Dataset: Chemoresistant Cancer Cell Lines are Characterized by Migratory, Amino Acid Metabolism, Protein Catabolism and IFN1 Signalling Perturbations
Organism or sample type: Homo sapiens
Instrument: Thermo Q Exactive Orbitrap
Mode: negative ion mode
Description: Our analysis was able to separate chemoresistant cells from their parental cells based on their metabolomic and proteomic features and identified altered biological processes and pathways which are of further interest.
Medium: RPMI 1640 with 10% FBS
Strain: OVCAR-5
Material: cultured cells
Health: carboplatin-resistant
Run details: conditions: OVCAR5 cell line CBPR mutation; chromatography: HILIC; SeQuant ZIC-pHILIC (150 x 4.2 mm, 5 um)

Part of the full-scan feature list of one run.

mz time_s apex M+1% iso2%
145.0288 719 9.0e6 - -
145.0729 719 5.7e6 - -
145.0341 722 4.2e6 - -
145.0258 722 3.0e6 - -
145.0716 726 3.1e6 - -
116.0715 727 1.4e7 7 -
216.7951 731 2.7e6 - -
214.7975 732 4.5e6 - -
212.7999 735 3.2e6 - -
89.0242 739 1.5e7 - -
451.3279 739 3.1e6 - -
513.3283 740 2.7e6 - -
114.0558 744 3.4e7 6 -
221.8002 746 1.7e7 - -
225.7955 746 1.5e7 - -
310.7327 747 5.5e6 - -
89.0242 748 1.4e7 5 -
145.0623 748 6.7e6 - -
145.0697 749 6.8e6 - -
145.0316 749 4.3e6 - -
242.9486 750 1.5e7 9 75
101.0605 750 8.4e6 7 -
145.0503 751 9.5e8 7 1
223.7979 751 2.5e7 - -
227.7931 751 3.6e6 - -
333.8790 751 3.3e6 - -
331.8812 751 2.7e6 - -
135.0297 768 1.7e7 5 2
180.0663 772 2.2e7 10 1
151.0609 774 6.9e6 6 -
245.0429 781 3.5e6 7 -
89.0242 784 1.3e7 - -
232.7635 785 2.8e7 - -
114.9015 785 1.4e7 - -
116.8993 785 1.2e7 - -
236.7586 785 7.2e6 - -
214.7976 785 5.7e6 - -
234.7611 785 1.9e7 - -
230.7659 785 1.4e7 - -
332.6594 785 2.9e6 - -
216.7952 786 3.2e6 - -
212.7999 787 3.5e6 - -
89.0242 793 1.3e7 - -
234.9256 796 4.4e6 - -
135.0297 797 6.0e7 5 1
232.9280 797 6.0e6 - -
315.0929 803 8.4e6 12 4
89.0242 804 1.5e7 - -
89.0242 808 1.5e7 - -
161.0453 810 2.9e6 - -
359.1190 811 4.4e6 17 4
179.0558 812 1.7e7 - -
89.0242 813 1.6e7 - -
308.0983 816 6.4e6 13 -
367.1046 816 7.6e6 - -
540.0517 817 3.4e6 21 -
662.1009 818 1.9e7 27 -
165.0402 827 4.3e6 - -
318.0954 828 1.8e7 11 -
171.0061 828 5.0e6 5 -
181.0715 830 3.9e7 6 1
371.1360 830 2.9e6 16 -
89.0242 833 1.2e7 - -
234.7611 835 1.2e7 - -
236.7586 835 4.6e6 - -
232.7635 836 1.6e7 - -
230.7659 836 9.3e6 - -
89.0242 843 1.0e7 - -
89.0242 847 1.1e7 - -
282.0649 847 3.8e6 - -
89.0242 851 1.2e7 - -
195.0507 852 4.7e6 8 -
130.0508 855 2.5e7 6 -
214.8323 855 7.7e6 2 39
212.8344 855 6.7e6 2 -
170.0432 856 3.6e6 7 -
184.9677 857 7.3e6 3 -
294.9030 857 3.0e6 - -
123.9018 858 1.7e7 - -
125.8996 858 1.2e7 1 21
188.9390 859 1.1e7 3 -
228.9314 860 7.5e6 - -
122.9674 860 7.2e6 2 -
206.9496 860 3.8e6 - -
367.1046 860 2.8e6 15 -
166.9571 861 6.7e6 - -
152.0439 862 8.1e6 4 -
162.9598 862 7.3e6 - -
192.0364 862 4.6e6 5 -
258.0081 862 3.5e6 6 -
130.0619 863 1.3e7 5 -
89.0242 863 1.2e7 - -
88.0402 863 4.8e6 - -
201.0378 863 2.7e6 - -
179.0558 864 9.7e6 7 -
141.0167 864 4.8e6 5 -
88.0405 865 4.2e6 - -
188.0205 867 2.8e6 8 37
118.0508 868 6.1e6 5 -
161.0453 868 4.8e6 8 -
350.0400 868 2.9e6 16 -
306.0761 869 7.3e7 12 4
328.0579 869 1.4e7 13 5
170.8330 869 1.0e7 - -
168.8360 869 7.1e6 - -
152.5345 869 3.5e6 12 -
172.8303 870 7.9e6 - -
174.8281 870 3.5e6 - -
364.0347 870 3.0e6 12 36
386.0164 871 4.5e6 12 34
89.0242 872 1.2e7 - -
92.9277 872 9.5e6 - -
94.9248 873 7.5e6 - -
182.0585 875 3.5e6 6 -
244.0588 876 1.2e7 7 -
195.0507 876 5.6e6 7 -
487.3048 876 3.8e6 - -
218.0349 878 1.3e7 5 30
92.9277 880 2.1e7 - -
168.0429 880 6.8e6 5 -
94.9248 881 1.7e7 - -
167.8365 882 3.0e6 - -
169.8338 884 4.8e6 - -
92.9277 885 3.0e7 - -
94.9248 885 2.3e7 - -
96.9696 891 7.6e7 2 -
134.8651 893 1.5e8 - -
132.8677 893 1.3e8 - -
136.8625 893 5.5e7 - -
138.8599 893 6.5e6 - -
92.9278 894 3.9e7 - -
98.9666 894 2.9e7 - -
215.0325 896 9.7e7 7 32
94.9248 896 2.8e7 - -
152.8834 896 1.8e7 - -
283.9446 896 6.8e6 - -
261.9627 896 4.3e6 - -
146.0457 897 1.5e8 5 1
174.0405 897 8.9e7 6 1
204.0042 897 3.3e7 6 32
225.9861 897 1.3e7 6 32
145.0616 897 1.2e7 12 -
315.0805 897 4.3e6 12 -
285.9417 897 4.3e6 - -
203.0202 897 2.9e6 - -
168.0275 898 1.4e7 6 -
128.0351 899 8.3e6 5 -
343.9001 899 4.2e6 - -
341.9030 899 4.1e6 - -
208.0200 899 2.8e6 - -
94.9248 901 2.9e7 - -
92.9277 902 4.1e7 - -
94.9248 904 3.1e7 - -
154.8805 904 6.4e6 - -
125.0009 904 5.6e6 - -
150.8864 905 1.8e7 - -
268.8006 905 1.0e7 - -
216.8807 905 3.7e6 - -
210.8420 906 1.5e7 - -
266.8035 906 6.3e6 - -
628.0551 911 2.9e6 21 -
606.0736 912 4.2e6 21 8
197.8077 912 3.2e6 - -
195.8107 912 2.7e6 - -
94.9248 914 3.3e7 - -
132.0301 916 1.4e7 5 -
189.9886 917 3.7e6 - -
154.0120 917 2.7e6 - -
131.0460 918 2.7e6 - -
89.0242 923 3.6e7 - -
146.0538 923 3.1e6 16 -
146.9829 925 3.5e6 - -
316.8061 926 8.3e6 - -
96.9219 926 7.4e6 - -
212.8392 926 7.2e6 - -
332.8456 926 4.6e6 - -
248.8375 928 2.3e7 - -
192.8759 928 1.7e7 - -
252.8315 928 1.6e7 - -
208.8450 928 1.1e7 - -
310.7901 928 6.8e6 - -
194.8730 928 5.2e6 - -
422.7702 928 4.9e6 - -
254.8286 928 3.4e6 - -
92.9278 929 5.6e7 - -
94.9248 929 3.9e7 - -
250.8345 929 3.1e7 - -
132.9203 929 1.7e7 - -
190.8789 929 1.6e7 - -
134.9174 929 1.2e7 - -
308.7931 929 1.0e7 - -
214.8838 929 9.9e6 - -
212.8868 929 9.9e6 - -
270.7977 929 6.6e6 - -
334.8428 929 6.3e6 - -
306.7960 929 6.2e6 - -
314.8092 929 6.0e6 - -
318.8031 929 3.9e6 - -
480.7288 929 3.3e6 24 73
396.8425 929 3.1e6 - -
336.8398 929 3.1e6 - -
256.8506 930 2.2e7 2 99
260.8446 930 7.1e6 - -
420.7734 931 3.6e6 - -
202.8861 931 3.3e6 - -
181.9657 931 2.7e6 - -
198.8921 932 3.2e7 2 62
298.8401 932 5.1e6 - -
528.7343 932 2.8e6 - -
145.0504 933 4.4e7 - -
238.8846 933 1.9e7 - -
118.9515 933 1.6e7 - -
240.8816 933 1.2e7 - -
304.8562 933 1.1e7 - -
158.9440 933 1.1e7 - -
120.9486 933 5.8e6 - -
296.8430 933 5.3e6 - -
362.8148 933 4.6e6 15 99
142.9305 933 4.5e6 - -
470.7753 933 3.8e6 - -
404.8041 933 3.7e6 - -
468.7787 933 3.6e6 - -
180.9260 934 3.9e7 - -
140.9335 934 1.3e7 - -
410.8202 934 7.4e6 22 64
306.8532 934 7.2e6 - -
344.8486 934 6.1e6 - -
516.7839 934 5.2e6 - -
346.8456 934 4.3e6 - -
402.8073 934 4.1e6 - -
160.9411 934 3.9e6 - -
518.7809 934 2.7e6 - -
134.8652 935 1.1e8 - -
132.8677 935 9.0e7 - -
136.8626 935 3.8e7 - -
246.8977 935 2.9e7 4 32
286.8902 935 2.2e7 4 28
352.8618 935 1.7e7 10 30
182.9230 935 1.3e7 - -
458.8259 935 9.1e6 - -
498.8177 935 5.6e6 - -
138.8599 935 5.0e6 - -
564.7899 935 4.8e6 12 29
414.8616 935 2.9e6 - -
220.9185 935 2.8e6 - -
124.0071 936 1.6e7 - -
392.8543 936 9.6e6 - -
394.8481 936 4.0e6 - -
436.8441 936 3.6e6 - -
330.8800 936 3.1e6 - -
89.0242 937 3.2e7 - -
343.8788 937 5.5e6 - -
652.7866 937 4.0e6 - -
376.8646 937 3.6e6 - -
129.0167 937 3.4e6 - -
123.9018 939 2.2e7 - -
127.8971 939 3.1e6 - -
718.7596 940 9.1e6 11 -
117.0191 940 9.0e6 6 -
176.8171 940 6.3e6 - -
180.8127 940 5.0e6 - -
100.9854 941 6.2e7 - -
125.8996 941 1.3e7 - -
440.8865 941 1.2e7 - -
178.8149 941 1.1e7 - -
568.8317 941 6.1e6 - -
908.7059 941 3.8e6 - -
665.7773 943 5.8e6 - -
526.8386 943 5.1e6 - -
632.7945 943 4.5e6 - -
654.7871 943 3.7e6 - -
1036.6516 943 2.7e6 - -
930.6884 944 9.9e6 12 -
579.8121 944 5.6e6 - -
590.8135 944 5.4e6 - -
145.9834 944 5.3e6 - -
738.7582 944 4.2e6 - -
621.8142 944 3.0e6 - -
612.7954 945 3.3e7 9 4
559.8130 945 7.1e6 - -
214.8323 945 5.5e6 - -
335.8990 945 3.6e6 - -
189.9424 945 3.1e6 - -
144.9752 946 5.6e7 2 -
401.3689 946 4.4e6 - -
791.7406 946 2.8e6 - -
462.8678 947 8.1e6 - -
295.9062 947 5.0e6 - -
1014.6701 947 4.7e6 14 -
347.8853 947 5.8e7 - -
378.8853 947 2.0e7 - -
89.0242 947 1.9e7 - -
453.8492 947 4.9e6 - -
228.9550 947 3.8e6 - -
824.7240 948 2.3e7 11 -
389.8764 948 9.6e6 - -
336.8951 948 6.8e6 - -
228.9314 949 1.5e8 3 -
546.8209 949 1.1e7 8 9
368.3829 949 4.8e6 - -
250.9394 949 4.4e6 - -
400.8670 950 1.2e8 - -
188.9390 950 1.1e8 - -
367.8811 950 4.4e7 - -
206.9496 950 3.8e7 4 -
506.8312 950 3.2e7 - -
685.7767 950 5.4e6 17 -
334.8956 951 8.9e7 - -
440.8596 951 2.9e7 6 -
484.8494 951 2.2e7 - -
294.9031 952 1.1e8 - -
537.8316 952 3.4e6 - -
246.9421 952 2.7e6 - -
122.9674 953 4.6e7 2 -
166.9571 953 4.2e7 - -
184.9677 953 4.1e7 - -
312.9138 953 3.1e7 - -
272.9214 953 2.3e7 5 -
356.9035 953 1.4e7 - -
515.8496 953 3.8e6 - -
325.9036 953 3.5e6 - -
557.8407 953 2.8e6 - -
89.0242 954 1.4e7 - -
431.8674 954 6.8e6 - -
420.8776 954 3.3e6 - -
610.8227 955 3.0e6 - -
348.3870 956 6.3e6 - -
314.8996 956 5.9e6 - -
473.8587 956 4.4e6 - -
162.9598 957 8.4e7 1 -
268.9240 957 1.5e7 - -
401.8702 957 7.2e6 - -
348.8881 958 3.3e6 - -
771.7405 958 3.2e6 - -
100.9854 962 6.3e7 - -
140.9779 963 1.3e7 - -
89.0242 965 1.1e7 - -
96.9694 968 8.6e6 - -
418.8555 969 5.5e6 - -
429.8462 969 3.3e6 - -
482.8283 969 2.9e6 - -
449.8422 969 2.9e6 - -
376.8644 970 8.7e6 - -
323.8825 970 7.3e6 4 -
436.8436 971 1.6e7 - -
304.9004 971 4.3e6 - -
520.8257 971 4.2e6 - -
458.8254 971 3.7e6 - -
224.9156 972 2.5e7 2 -
158.9438 972 2.0e7 - -
96.9694 972 1.6e7 - -
370.8720 972 1.6e7 4 6
330.8797 972 1.3e7 - -
670.7536 972 4.4e6 - -
308.8982 972 4.3e6 - -
648.7716 972 2.8e6 - -
264.9080 973 1.8e7 2 -
564.7898 973 5.3e6 - -
118.9513 973 5.1e6 - -
352.8612 973 4.1e6 - -
396.8584 973 4.0e6 - -
542.8077 973 3.5e6 - -
136.9619 973 3.2e6 - -
472.8198 973 2.9e6 - -
180.9517 974 4.6e6 - -
260.8920 974 3.0e6 - -
392.8796 974 2.8e6 - -
365.8734 975 2.8e6 - -
145.0140 978 7.1e6 7 -
89.0242 979 1.0e7 - -
89.0242 989 9.2e6 - -
89.0243 993 9.3e6 - -
96.9694 993 7.1e6 - -
154.9960 996 3.1e6 - -
133.0140 997 1.4e8 5 1
115.0034 998 8.8e6 - -
565.0467 999 4.0e6 21 -
223.7979 1001 1.9e7 - -
212.8344 1001 4.6e6 - -
310.7328 1001 3.5e6 - -
314.7284 1002 5.6e6 - -
225.7956 1003 1.1e7 - -
227.7932 1003 2.9e6 - -
114.9015 1006 1.2e7 - -
89.0242 1006 1.0e7 - -
221.8002 1006 1.3e7 - -
312.7306 1007 6.9e6 - -
116.8993 1009 8.4e6 - -
94.9804 1015 2.7e6 - -
94.9804 1018 2.7e6 - -
236.7586 1019 5.0e6 - -
89.0242 1025 9.0e6 - -
383.6971 1031 3.0e6 - -
179.0558 1035 5.6e7 7 1
305.0683 1035 4.1e6 - -
611.1436 1037 8.9e6 28 15
359.1189 1037 4.4e6 14 4
89.0242 1039 9.7e6 4 -
96.9694 1048 3.6e6 - -
294.7645 1054 1.8e7 - -
